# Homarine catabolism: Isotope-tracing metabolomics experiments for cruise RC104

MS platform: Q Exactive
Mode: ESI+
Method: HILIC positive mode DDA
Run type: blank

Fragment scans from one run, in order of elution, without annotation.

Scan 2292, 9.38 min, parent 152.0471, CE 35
152.0472 ... 999
59.0737 ... 238
58.0659 ... 161

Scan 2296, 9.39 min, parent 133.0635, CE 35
105.0701 ... 999
67.8960 ... 640
88.0217 ... 620
67.9157 ... 573
107.9831 ... 564

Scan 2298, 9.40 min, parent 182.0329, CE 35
136.0009 ... 999
117.9906 ... 530
159.0168 ... 262
135.9922 ... 158
154.0102 ... 131
141.0063 ... 129
177.0262 ... 88
117.9813 ... 81
99.9711 ... 52
182.0325 ... 50
58.9541 ... 48
154.0023 ... 33
153.0093 ... 31
99.9801 ... 31

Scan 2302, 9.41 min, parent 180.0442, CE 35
56.9655 ... 999
134.0124 ... 660
116.0020 ... 633
97.9916 ... 247
157.0280 ... 150
120.0807 ... 112
153.0094 ... 101
152.0232 ... 92
134.9987 ... 83
139.0178 ... 63
152.1068 ... 57

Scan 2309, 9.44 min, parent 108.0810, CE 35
108.0811 ... 999
76.0783 ... 12
54.9329 ... 12
78.9331 ... 12

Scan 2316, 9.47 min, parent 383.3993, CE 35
193.1335 ... 999
313.1758 ... 462
269.9886 ... 458
153.1508 ... 415
329.9921 ... 410
341.2708 ... 398
295.1317 ... 396
214.8734 ... 389
218.9272 ... 372

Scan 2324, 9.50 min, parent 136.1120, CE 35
136.1121 ... 999
121.0888 ... 15

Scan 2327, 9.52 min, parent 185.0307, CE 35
179.9504 ... 999
138.9986 ... 622
137.9983 ... 360
161.9399 ... 346
120.9882 ... 311
102.9031 ... 271
119.9880 ... 161
162.0155 ... 157
144.0046 ... 63
61.9519 ... 61
161.0145 ... 53
157.0047 ... 52
93.8647 ... 51
142.1236 ... 41
109.9228 ... 40

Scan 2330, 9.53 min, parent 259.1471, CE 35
212.9516 ... 999
235.9693 ... 478
189.9424 ... 262
217.1592 ... 247
230.9635 ... 224
231.1739 ... 193
118.1146 ... 146
114.0399 ... 134
61.0855 ... 116

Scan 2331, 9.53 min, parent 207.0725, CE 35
143.0304 ... 999
161.0408 ... 334
127.0844 ... 236
100.0247 ... 228
166.0467 ... 166
138.9720 ... 137
135.1440 ... 135
52.9825 ... 134

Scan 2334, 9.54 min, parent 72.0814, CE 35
72.0814 ... 999
55.0550 ... 177
57.0580 ... 58
53.0394 ... 6

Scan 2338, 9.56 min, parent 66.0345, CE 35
66.0346 ... 999
58.8954 ... 35
60.1432 ... 35
55.9955 ... 32
60.5391 ... 30

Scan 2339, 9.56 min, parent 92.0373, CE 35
52.0190 ... 999
92.0374 ... 154
65.0267 ... 151
66.0219 ... 117
71.9356 ... 83
79.0329 ... 79

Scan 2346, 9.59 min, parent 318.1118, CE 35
313.1064 ... 999
295.0955 ... 758
290.0905 ... 688
248.0437 ... 419
254.0333 ... 286
270.0648 ... 246
272.0435 ... 221
272.0805 ... 218
318.1125 ... 218
268.0486 ... 190
230.0334 ... 186
288.0752 ... 143
270.2791 ... 123
135.1546 ... 122
226.7820 ... 100
141.1064 ... 99
195.1874 ... 99
257.2543 ... 98

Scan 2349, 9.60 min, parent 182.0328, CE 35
136.0010 ... 999
117.9906 ... 628
159.0169 ... 242
141.0063 ... 135
58.9541 ... 77
99.9803 ... 53
154.0103 ... 39
99.9711 ... 32

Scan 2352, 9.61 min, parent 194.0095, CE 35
72.0815 ... 999
135.0441 ... 731
123.0112 ... 283
58.0659 ... 162
71.0736 ... 107
147.0805 ... 105
141.0217 ... 48
59.0498 ... 41
149.0600 ... 36
107.0495 ... 33

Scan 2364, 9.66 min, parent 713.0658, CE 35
285.0468 ... 999
338.0499 ... 952
179.0403 ... 951
177.0434 ... 914
340.0468 ... 881
88.0641 ... 486
283.0495 ... 426
287.0441 ... 425
336.0540 ... 262
71.0378 ... 199
90.0611 ... 194
181.0375 ... 170
342.0436 ... 153
289.0413 ... 124
669.3885 ... 75
600.7309 ... 71
519.2083 ... 71
306.2306 ... 67

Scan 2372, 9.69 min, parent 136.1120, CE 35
136.1120 ... 999
121.0887 ... 18

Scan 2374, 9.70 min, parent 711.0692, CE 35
177.0434 ... 999
338.0500 ... 929
285.0466 ... 892
179.0405 ... 633
283.0498 ... 600
336.0531 ... 538
88.0641 ... 485
340.0471 ... 246
71.0378 ... 209
287.0445 ... 189
230.0465 ... 76
232.0443 ... 75
181.0373 ... 72
203.8470 ... 59
73.0347 ... 59
90.0610 ... 59
78.9047 ... 46
105.0906 ... 46

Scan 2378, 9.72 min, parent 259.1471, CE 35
218.2587 ... 999
217.1587 ... 611
218.2458 ... 554
212.9523 ... 412
62.9502 ... 336
62.9481 ... 286
66.9983 ... 285
189.1635 ... 281
231.1731 ... 267
104.0390 ... 262
181.9128 ... 252
121.1019 ... 250
119.9916 ... 241

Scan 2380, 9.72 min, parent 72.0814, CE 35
72.0814 ... 999
55.0550 ... 156
57.0581 ... 47
53.0392 ... 5

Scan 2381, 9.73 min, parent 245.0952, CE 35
125.1074 ... 999
114.0917 ... 890
100.1124 ... 754
228.1598 ... 548
64.0164 ... 370
227.1116 ... 304
165.0664 ... 295
59.8864 ... 276
83.0279 ... 274
138.9950 ... 266

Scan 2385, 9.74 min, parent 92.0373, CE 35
52.0190 ... 999
65.0266 ... 152
92.0374 ... 77
66.0218 ... 66

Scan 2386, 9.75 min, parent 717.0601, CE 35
179.0406 ... 999
287.0439 ... 739
340.0470 ... 732
181.0374 ... 574
342.0433 ... 527
285.0463 ... 507
289.0409 ... 438
177.0434 ... 436
88.0641 ... 415
338.0499 ... 306
90.0612 ... 296
219.2186 ... 259
71.0377 ... 172
344.0403 ... 129
283.0499 ... 82
67.8853 ... 72
147.1713 ... 68
626.3323 ... 66

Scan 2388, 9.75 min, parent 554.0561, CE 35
79.1116 ... 999
87.1098 ... 883
532.0213 ... 873
323.3074 ... 864
122.0463 ... 799
407.4644 ... 775
143.1085 ... 764
135.1195 ... 757
122.8581 ... 726
64.0092 ... 724
96.0603 ... 707

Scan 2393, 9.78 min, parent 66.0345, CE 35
66.0346 ... 999
55.2844 ... 38
58.5363 ... 33
55.5713 ... 33
59.1153 ... 32
54.2129 ... 32
61.5238 ... 31
51.6209 ... 31
52.9265 ... 28
55.4082 ... 27

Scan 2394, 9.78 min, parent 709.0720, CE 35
177.0434 ... 999
283.0497 ... 811
336.0530 ... 655
285.0469 ... 571
338.0498 ... 549
88.0641 ... 502
179.0404 ... 335
71.0377 ... 161
105.0904 ... 70
144.1037 ... 35
524.1705 ... 34
95.9536 ... 30

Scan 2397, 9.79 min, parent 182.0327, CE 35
136.0010 ... 999
117.9906 ... 630
159.0169 ... 230
141.0064 ... 145
58.9541 ... 67
99.9803 ... 61
136.0757 ... 38
182.0328 ... 31

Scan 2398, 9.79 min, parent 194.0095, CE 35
72.0814 ... 999
135.0441 ... 772
123.0111 ... 326
58.0659 ... 209
71.0735 ... 86
147.0803 ... 78
59.0498 ... 47
107.0493 ... 30

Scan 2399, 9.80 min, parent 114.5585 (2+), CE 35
72.0814 ... 999
218.6760 ... 219
85.0766 ... 138
69.0706 ... 110
55.0550 ... 107
79.0549 ... 104
98.0969 ... 92
70.0658 ... 85
97.0846 ... 82
96.0812 ... 79
80.0579 ... 64
123.6467 ... 57
71.0692 ... 56
69.3743 ... 55
72.3717 ... 54
68.0500 ... 54
120.8211 ... 52
72.3601 ... 52

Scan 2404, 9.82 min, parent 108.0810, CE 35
108.0811 ... 999
65.9378 ... 11
99.9254 ... 11

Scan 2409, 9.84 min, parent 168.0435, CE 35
145.0277 ... 999
102.0222 ... 859
120.0326 ... 638
122.0119 ... 322
163.0385 ... 308
168.0436 ... 181
140.0224 ... 167
143.0486 ... 103
125.0379 ... 87
151.1227 ... 85
84.0119 ... 82
123.0112 ... 79
163.0201 ... 57
58.9086 ... 52
140.0038 ... 52
101.0254 ... 51
69.9193 ... 48
114.9281 ... 44

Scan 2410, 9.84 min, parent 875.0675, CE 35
216.0157 ... 999
340.0472 ... 186
403.1073 ... 149
179.0403 ... 139
512.6561 ... 130
391.4814 ... 124
370.0678 ... 124
225.8529 ... 117
175.9207 ... 113

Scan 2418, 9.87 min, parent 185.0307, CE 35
138.9986 ... 999
137.9982 ... 660
120.9880 ... 589
119.9876 ... 359
162.0151 ... 254
144.0043 ... 217
179.9505 ... 196
185.0315 ... 95
174.1967 ... 84
122.8664 ... 74
59.0709 ... 72

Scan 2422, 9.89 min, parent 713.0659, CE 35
179.0405 ... 999
177.0434 ... 885
285.0467 ... 861
338.0499 ... 776
340.0469 ... 669
287.0438 ... 535
88.0641 ... 448
283.0498 ... 360
336.0528 ... 198
71.0378 ... 183
181.0373 ... 177
90.0612 ... 173
342.0438 ... 139
289.0414 ... 66
73.0347 ... 64
232.0432 ... 61
391.0523 ... 41
124.0404 ... 39

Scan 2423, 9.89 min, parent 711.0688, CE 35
177.0435 ... 999
338.0501 ... 814
285.0467 ... 688
179.0406 ... 688
283.0498 ... 610
336.0530 ... 393
88.0642 ... 387
340.0473 ... 287
287.0435 ... 183
71.0378 ... 162
181.0372 ... 89
90.0613 ... 85
232.0440 ... 51
230.0468 ... 44
73.0348 ... 42
105.0905 ... 41

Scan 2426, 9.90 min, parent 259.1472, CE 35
218.2521 ... 999
217.1582 ... 272
189.1637 ... 226
167.0577 ... 186
240.2122 ... 183
218.2420 ... 165

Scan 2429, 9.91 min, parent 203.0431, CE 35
180.0273 ... 999
198.0380 ... 547
120.8786 ... 467
161.0961 ... 199
174.9709 ... 127
197.9253 ... 119
203.0429 ... 100
154.1001 ... 98
159.8499 ... 95
181.0122 ... 94
105.0581 ... 84
63.9777 ... 75
62.0064 ... 72

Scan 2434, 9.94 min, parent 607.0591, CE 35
179.0406 ... 999
340.0469 ... 799
177.0435 ... 632
88.0641 ... 605
285.0465 ... 570
219.1689 ... 534
338.0505 ... 511
287.0439 ... 473
71.0377 ... 266
181.0379 ... 203
283.0494 ... 200
90.0613 ... 164
301.9947 ... 147
342.0452 ... 144
379.0168 ... 143
408.2452 ... 142
203.8273 ... 137
79.0451 ... 122

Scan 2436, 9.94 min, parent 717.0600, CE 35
179.0405 ... 999
287.0437 ... 779
340.0471 ... 724
342.0443 ... 572
181.0375 ... 550
285.0465 ... 493
177.0435 ... 418
289.0409 ... 412
88.0641 ... 380
338.0500 ... 313
90.0612 ... 276
71.0378 ... 200
344.0411 ... 169
283.0502 ... 86
183.0350 ... 75
73.0348 ... 71
232.0435 ... 49
291.0389 ... 36

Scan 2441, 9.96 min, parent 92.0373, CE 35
52.0190 ... 999
65.0267 ... 189
69.5897 ... 79
75.7212 ... 76
84.5826 ... 68
69.3988 ... 64
71.7340 ... 62
57.1959 ... 61
50.7620 ... 59
79.1269 ... 55

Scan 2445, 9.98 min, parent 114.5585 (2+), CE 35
72.0815 ... 999
220.1251 ... 136
79.0548 ... 109
55.0550 ... 98
98.0968 ... 98
85.0766 ... 92
97.0844 ... 84
69.0706 ... 72
96.0813 ... 68
58.0659 ... 59
125.4991 ... 51
117.7312 ... 49
52.8032 ... 48
86.0843 ... 46
63.6374 ... 45
53.9246 ... 44
72.2995 ... 43
69.3342 ... 43

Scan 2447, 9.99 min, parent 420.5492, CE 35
171.1380 ... 999
57.0706 ... 213
355.4143 ... 194
378.9337 ... 184
232.0312 ... 184
279.9712 ... 175
57.0688 ... 170
119.8506 ... 167
148.1247 ... 151

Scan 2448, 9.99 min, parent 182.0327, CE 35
136.0011 ... 999
117.9907 ... 615
159.0170 ... 240
141.0064 ... 140
58.9541 ... 69
99.9803 ... 48
136.0759 ... 42

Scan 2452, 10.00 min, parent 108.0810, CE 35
108.0811 ... 999
72.2277 ... 18
72.1841 ... 15
58.0827 ... 15
71.5241 ... 15
60.5201 ... 14
72.1129 ... 13
63.8187 ... 13
53.7594 ... 13
55.6083 ... 12
66.4501 ... 12
71.3601 ... 12
54.3686 ... 12

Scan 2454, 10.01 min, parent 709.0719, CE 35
177.0434 ... 999
283.0497 ... 691
336.0529 ... 613
338.0498 ... 549
285.0467 ... 422
88.0641 ... 375
179.0404 ... 295
71.0377 ... 175
230.0472 ... 46
90.0610 ... 39

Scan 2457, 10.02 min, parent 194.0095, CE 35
135.0441 ... 999
72.0815 ... 986
123.0112 ... 339
58.0659 ... 311
147.0805 ... 88
71.0736 ... 63
149.0595 ... 55
111.0580 ... 33
70.0660 ... 32

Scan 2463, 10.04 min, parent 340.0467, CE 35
179.0401 ... 999
177.0435 ... 356
88.0640 ... 260
181.0373 ... 225
163.9760 ... 215
71.0376 ... 198

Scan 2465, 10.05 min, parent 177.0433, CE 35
149.0233 ... 999
76.9285 ... 100
99.9312 ... 40
153.9754 ... 40
121.0288 ... 38
78.9616 ... 35
52.0306 ... 33
103.0327 ... 33

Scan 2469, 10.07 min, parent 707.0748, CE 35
336.0529 ... 999
177.0434 ... 942
283.0496 ... 904
88.0641 ... 334
71.0377 ... 144
219.1661 ... 112
230.0462 ... 60
617.1700 ... 34
389.0581 ... 32
386.1044 ... 31

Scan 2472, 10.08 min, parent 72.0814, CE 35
72.0814 ... 999
55.0550 ... 135
57.0580 ... 46
56.0502 ... 8
53.0393 ... 6

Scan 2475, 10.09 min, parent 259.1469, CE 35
213.8140 ... 999
213.8014 ... 131
212.9584 ... 123
82.9415 ... 74
135.9337 ... 61

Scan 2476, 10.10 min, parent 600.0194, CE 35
178.8260 ... 999
180.0617 ... 964
495.0506 ... 958
76.0378 ... 870
60.0215 ... 844
55.0070 ... 809

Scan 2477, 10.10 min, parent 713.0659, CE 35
179.0404 ... 999
177.0434 ... 924
338.0497 ... 892
285.0467 ... 743
340.0471 ... 678
287.0437 ... 482
88.0641 ... 446
283.0493 ... 349
181.0374 ... 256
336.0528 ... 218
71.0378 ... 197
90.0611 ... 183
342.0439 ... 115
232.0436 ... 82
73.0347 ... 69
393.0500 ... 60
391.0530 ... 54
289.0406 ... 47

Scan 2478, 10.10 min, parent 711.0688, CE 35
177.0435 ... 999
338.0500 ... 825
285.0467 ... 773
179.0405 ... 648
283.0497 ... 556
88.0642 ... 448
336.0530 ... 447
340.0471 ... 308
287.0437 ... 184
71.0377 ... 138
90.0612 ... 79
391.0536 ... 77
232.0441 ... 70
181.0376 ... 52
230.0475 ... 48
105.0906 ... 32

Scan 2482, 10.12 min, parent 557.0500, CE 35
218.2774 ... 999
218.2644 ... 556
417.3425 ... 378
325.3506 ... 351
356.0681 ... 331
496.0103 ... 312
77.9314 ... 289
334.7679 ... 281
65.0531 ... 268
115.9746 ... 267
99.9303 ... 261

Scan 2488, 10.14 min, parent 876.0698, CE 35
340.0472 ... 999
179.0406 ... 951
338.0497 ... 915
285.0467 ... 727
287.0445 ... 599
342.0446 ... 588
177.0438 ... 487
393.0513 ... 369
283.0505 ... 291
181.0374 ... 267
88.0642 ... 249
715.0876 ... 194
134.9528 ... 192
448.0506 ... 185
96.0935 ... 174
622.1145 ... 170
244.2114 ... 161
379.0005 ... 158

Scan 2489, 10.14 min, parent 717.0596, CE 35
179.0404 ... 999
287.0438 ... 834
340.0470 ... 794
342.0441 ... 639
181.0374 ... 632
285.0466 ... 519
177.0435 ... 479
88.0641 ... 397
338.0499 ... 390
289.0406 ... 357
213.9817 ... 314
90.0612 ... 270
71.0377 ... 188
344.0416 ... 134
183.0344 ... 118
73.0347 ... 106
283.0499 ... 92
291.0385 ... 65

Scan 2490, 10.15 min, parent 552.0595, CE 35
179.0404 ... 999
177.0437 ... 879
338.0498 ... 782
88.0642 ... 399
285.0471 ... 384
340.0467 ... 331
336.0526 ... 315
71.0377 ... 250
283.0499 ... 249
329.3070 ... 182
265.2106 ... 172
342.4113 ... 160
83.9363 ... 149
295.8372 ... 134

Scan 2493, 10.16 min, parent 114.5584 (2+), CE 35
72.0814 ... 999
218.3741 ... 314
70.0658 ... 163
85.0766 ... 131
69.0706 ... 130
96.0812 ... 117
98.0968 ... 103
79.0548 ... 94
97.0846 ... 86
58.0658 ... 78
200.0912 ... 69
123.6238 ... 68
69.3245 ... 67
55.0550 ... 66
69.3451 ... 66
59.0611 ... 64
109.8714 ... 63
208.4640 ... 62

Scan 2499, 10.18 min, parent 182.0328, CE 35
136.0009 ... 999
117.9906 ... 610
159.0169 ... 239
141.0063 ... 125
58.9541 ... 80
99.9802 ... 59
182.0330 ... 32

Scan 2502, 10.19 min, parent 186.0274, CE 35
139.9956 ... 999
121.9852 ... 564
163.0114 ... 214
116.1068 ... 128
145.0004 ... 84
186.0271 ... 60
87.9702 ... 58
104.9202 ... 55
80.0398 ... 53

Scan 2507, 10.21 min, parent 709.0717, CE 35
177.0435 ... 999
283.0496 ... 777
336.0529 ... 702
338.0499 ... 599
285.0467 ... 480
88.0641 ... 375
179.0405 ... 293
71.0377 ... 145
230.0461 ... 81
391.0519 ... 45
389.0555 ... 36
90.0611 ... 34

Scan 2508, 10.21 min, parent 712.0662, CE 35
177.0435 ... 999
338.0498 ... 969
285.0465 ... 831
179.0405 ... 719
340.0470 ... 546
283.0498 ... 493
88.0641 ... 483
336.0525 ... 416
339.0479 ... 358
287.0431 ... 265
71.0377 ... 231
178.0407 ... 179
286.0442 ... 170
391.0535 ... 149
284.0475 ... 149
393.0497 ... 135
181.0376 ... 135
337.0509 ... 111

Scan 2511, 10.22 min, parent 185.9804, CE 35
139.9956 ... 999
121.9852 ... 438
163.0116 ... 155
116.1072 ... 150
145.0012 ... 144
62.9487 ... 69
155.9270 ... 60
105.8745 ... 58
79.1111 ... 53
110.8470 ... 51
76.0007 ... 51
57.9009 ... 51

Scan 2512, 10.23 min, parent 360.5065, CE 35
218.9093 ... 999
218.8961 ... 568
301.9975 ... 377
208.1243 ... 326
238.8247 ... 308
78.9656 ... 285
79.0251 ... 261
80.0275 ... 254
179.1749 ... 246
63.9869 ... 242
78.8756 ... 241
85.9007 ... 228
62.9933 ... 227

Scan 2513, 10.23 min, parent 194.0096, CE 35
72.0814 ... 999
135.0441 ... 986
123.0111 ... 358
58.0659 ... 316
71.0736 ... 69
59.0736 ... 61
99.0293 ... 58

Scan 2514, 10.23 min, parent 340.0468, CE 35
179.0404 ... 999
177.0434 ... 330
181.0373 ... 320
88.0642 ... 318
90.0612 ... 177
71.0377 ... 110
62.0367 ... 106
324.0775 ... 97
73.0348 ... 87
99.0037 ... 84
56.9962 ... 77

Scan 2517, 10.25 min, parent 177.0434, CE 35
149.0233 ... 999
76.9285 ... 143
153.9753 ... 67
153.9364 ... 63
135.9642 ... 43
109.8801 ... 38

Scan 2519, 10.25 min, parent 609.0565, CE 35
214.7701 ... 999
179.0403 ... 960
340.0471 ... 837
287.0436 ... 532
177.0436 ... 523
88.0641 ... 497
342.0436 ... 448
181.0374 ... 432
285.0467 ... 396
90.0611 ... 217
338.0495 ... 215
289.0404 ... 182
71.0377 ... 170
344.0406 ... 129
283.0493 ... 103
229.9259 ... 91
475.3695 ... 90
505.7222 ... 89

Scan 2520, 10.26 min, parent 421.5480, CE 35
317.0391 ... 999
148.8375 ... 924
90.1203 ... 921
232.2242 ... 896

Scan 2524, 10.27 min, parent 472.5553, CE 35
179.0402 ... 999
107.8624 ... 853
190.1928 ... 849
76.0019 ... 801
57.9898 ... 761

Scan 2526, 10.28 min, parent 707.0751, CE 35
336.0530 ... 999
177.0435 ... 898
283.0497 ... 818
88.0641 ... 302
71.0378 ... 138
230.0472 ... 66

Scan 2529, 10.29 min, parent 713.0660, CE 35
179.0404 ... 999
177.0434 ... 834
285.0465 ... 833
338.0498 ... 819
340.0469 ... 671
287.0435 ... 461
88.0641 ... 327
283.0495 ... 316
336.0525 ... 221
181.0374 ... 187
71.0377 ... 156
342.0435 ... 113
90.0610 ... 109
232.0435 ... 92
391.0522 ... 92
393.0502 ... 68
301.9752 ... 63
230.0467 ... 59
